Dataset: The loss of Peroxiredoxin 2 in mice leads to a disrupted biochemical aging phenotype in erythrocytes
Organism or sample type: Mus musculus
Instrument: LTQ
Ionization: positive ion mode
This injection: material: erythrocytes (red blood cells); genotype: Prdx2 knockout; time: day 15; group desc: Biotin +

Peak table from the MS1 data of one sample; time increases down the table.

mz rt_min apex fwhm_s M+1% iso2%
410.4 0.16 6.1e3 12 - -
411.3 0.23 1.1e4 15 - -
411.7 0.33 7.4e3 7 - -
411.0 0.48 6.8e3 2 - -
234.1 0.53 3.1e4 4 - -
164.2 0.54 1.7e4 4 - -
120.1 0.54 1.1e4 4 - -
411.8 0.54 7.2e3 4 - -
119.0 0.55 4.4e4 4 - -
165.0 0.55 2.9e4 4 - -
150.2 0.55 2.3e4 5 - -
139.1 0.55 2.2e4 4 - -
179.0 0.55 1.2e4 6 - -
106.1 0.55 9.9e3 4 - -
105.0 0.55 5.9e4 4 - -
138.1 0.55 1.3e4 4 - -
233.3 0.55 1.1e4 5 - -
133.1 0.57 4.3e4 4 - -
134.1 0.57 9.2e3 4 - -
146.2 0.57 2.5e4 5 - -
155.1 0.58 2.1e4 10 - -
237.1 0.58 9.9e3 4 - -
305.0 0.58 9.1e3 3 - -
273.1 0.58 8.5e3 4 - -
321.1 0.58 7.5e3 2 - -
298.2 0.59 2.9e4 5 - -
299.2 0.59 1.1e4 6 - -
356.8 0.59 9.6e3 2 - -
424.8 0.59 8.9e3 4 - -
644.6 0.59 6.8e3 2 - -
440.7 0.59 8.2e3 2 - -
301.2 0.59 7.1e3 7 - -
249.1 0.59 6.4e3 7 - -
514.7 0.60 4.4e4 4 - -
582.7 0.60 4.0e4 4 - -
650.6 0.60 2.6e4 4 - -
430.8 0.60 2.5e4 3 - -
498.7 0.60 1.5e4 5 - -
188.1 0.60 1.2e4 4 - -
667.8 0.60 1.2e4 2 - -
289.0 0.60 9.8e3 3 - -
140.2 0.60 7.9e3 11 - -
508.7 0.60 7.7e3 4 - -
317.2 0.60 7.6e3 3 - -
255.1 0.61 1.9e4 4 - -
224.1 0.61 1.5e4 7 - -
335.2 0.61 9.7e3 3 - -
376.4 0.61 6.8e3 1 - -
152.4 0.61 5.4e4 3 - -
433.2 0.61 4.3e4 4 25 12
245.0 0.61 3.2e4 5 - -
327.8 0.61 2.0e4 4 - -
239.2 0.61 1.9e4 4 - -
731.4 0.61 1.0e4 3 - -
700.5 0.62 4.0e4 3 28 29
464.8 0.62 2.9e4 4 - -
173.1 0.62 2.8e4 6 - -
681.9 0.62 2.2e4 2 - -
463.9 0.62 1.7e4 3 - -
869.4 0.62 1.3e4 3 - -
970.3 0.62 1.3e4 3 - -
612.7 0.62 1.2e4 4 - -
265.1 0.62 6.4e3 8 - -
734.5 0.63 3.9e4 5 26 20
800.4 0.63 3.7e4 3 - -
902.4 0.63 3.1e4 3 - -
768.4 0.63 3.0e4 2 32 -
882.4 0.63 2.8e4 2 - -
664.5 0.63 2.0e4 3 - -
127.1 0.63 1.9e4 7 - -
870.5 0.63 1.6e4 4 - -
444.8 0.63 1.3e4 3 - -
723.9 0.63 1.1e4 3 - -
222.1 0.63 8.5e3 2 - -
515.7 0.63 7.2e3 3 - -
604.8 0.63 6.3e3 4 - -
798.4 0.63 5.9e4 2 29 -
496.7 0.63 5.5e4 3 14 -
834.5 0.63 5.4e4 5 - -
866.4 0.63 5.0e4 2 - -
442.6 0.63 4.1e4 3 - -
716.5 0.63 4.1e4 3 20 -
784.4 0.63 3.6e4 3 31 -
852.4 0.63 2.8e4 3 - -
934.4 0.63 2.2e4 2 69 -
707.4 0.63 2.1e4 3 - -
748.5 0.63 1.9e4 3 55 -
656.6 0.63 1.9e4 2 - -
842.6 0.63 1.4e4 2 - -
724.6 0.63 1.4e4 2 - -
843.5 0.63 1.4e4 3 - -
876.7 0.63 1.2e4 2 - -
775.5 0.63 1.1e4 3 - -
904.4 0.63 1.1e4 4 - -
380.8 0.63 1.0e4 5 - -
954.4 0.63 8.7e3 4 - -
696.5 0.63 7.8e3 3 - -
673.8 0.63 7.2e3 3 - -
709.1 0.63 6.6e3 3 - -
977.4 0.63 6.1e3 3 - -
712.6 0.63 6.0e3 3 - -
137.0 0.64 6.0e4 5 - -
648.5 0.64 5.7e4 2 25 -
666.5 0.64 5.6e4 5 - -
580.5 0.64 5.4e4 2 - -
662.4 0.64 5.0e4 2 41 -
616.6 0.64 4.8e4 3 9 -
548.6 0.64 4.8e4 3 18 15
512.6 0.64 4.6e4 2 - -
428.8 0.64 4.5e4 4 19 -
632.6 0.64 4.5e4 3 22 -
818.5 0.64 4.3e4 4 33 -
664.3 0.64 4.1e4 3 39 -
732.5 0.64 3.8e4 2 36 -
362.8 0.64 3.5e4 4 - -
594.6 0.64 3.4e4 3 26 -
596.5 0.64 3.3e4 2 - -
396.8 0.64 3.2e4 4 - -
886.4 0.64 3.2e4 4 33 26
918.4 0.64 3.0e4 3 22 -
680.5 0.64 2.3e4 2 - -
718.6 0.64 2.3e4 4 - -
374.7 0.64 2.2e4 3 - -
746.4 0.64 2.2e4 3 - -
814.4 0.64 2.0e4 3 - -
816.4 0.64 2.0e4 2 - -
526.6 0.64 1.9e4 3 36 -
817.4 0.64 1.9e4 3 - -
756.3 0.64 1.8e4 1 - -
858.5 0.64 1.8e4 2 60 -
678.5 0.64 1.8e4 2 - -
836.5 0.64 1.8e4 3 - -
824.5 0.64 1.8e4 2 72 -
833.7 0.64 1.7e4 2 - -
986.5 0.64 1.7e4 2 - -
832.4 0.64 1.6e4 2 - -
674.7 0.64 1.6e4 2 53 -
528.6 0.64 1.5e4 3 - -
622.6 0.64 1.4e4 4 - -
741.5 0.64 1.3e4 3 - -
792.7 0.64 1.3e4 3 77 -
604.5 0.64 1.3e4 3 - -
657.3 0.64 1.3e4 4 - -
740.4 0.64 1.2e4 2 - -
885.4 0.64 1.2e4 3 - -
875.4 0.64 1.2e4 2 - -
808.7 0.64 1.2e4 3 - -
572.5 0.64 1.2e4 1 - -
693.0 0.64 1.1e4 3 - -
742.5 0.64 1.0e4 2 - -
830.3 0.64 9.5e3 3 - -
542.5 0.64 9.4e3 4 - -
589.5 0.64 8.5e3 3 - -
655.5 0.64 6.4e3 2 - -
497.6 0.64 6.2e3 4 - -
236.2 0.65 5.7e4 1 - -
171.0 0.65 5.7e4 9 - -
568.6 0.65 3.2e4 1 18 -
418.4 0.65 2.6e4 6 43 -
584.6 0.65 2.3e4 1 - -
706.5 0.65 2.0e4 2 - -
500.8 0.65 2.0e4 1 - -
484.7 0.65 1.9e4 3 - -
668.6 0.65 1.9e4 2 - -
691.0 0.65 1.8e4 3 - -
566.7 0.65 1.7e4 2 - -
658.6 0.65 1.7e4 2 50 29
765.6 0.65 1.7e4 3 - -
651.8 0.65 1.6e4 2 - -
536.7 0.65 1.6e4 1 - -
688.4 0.65 1.6e4 3 71 -
634.6 0.65 1.6e4 4 - -
555.8 0.65 1.6e4 2 - -
652.6 0.65 1.5e4 2 - -
806.3 0.65 1.4e4 1 - -
893.5 0.65 1.4e4 3 - -
516.7 0.65 1.3e4 1 - -
554.8 0.65 1.2e4 1 - -
788.4 0.65 1.2e4 1 - -
809.7 0.65 1.0e4 3 - -
557.4 0.65 9.9e3 3 - -
529.7 0.65 9.3e3 3 - -
984.4 0.65 9.1e3 3 - -
890.4 0.65 9.1e3 2 - -
619.7 0.65 9.1e3 2 - -
610.6 0.65 9.1e3 3 - -
873.9 0.65 8.9e3 5 - -
794.7 0.65 8.8e3 1 - -
640.7 0.65 8.0e3 3 - -
586.7 0.65 7.9e3 3 - -
744.7 0.65 7.4e3 3 - -
626.0 0.65 7.1e3 3 - -
762.4 0.65 6.7e3 3 - -
625.0 0.65 6.3e3 1 - -
575.7 0.65 6.1e3 3 - -
143.1 0.65 5.0e4 1 - -
198.1 0.65 3.9e4 2 - -
203.1 0.65 3.2e4 6 - -
156.1 0.65 2.9e4 1 - -
468.7 0.65 2.9e4 1 43 21
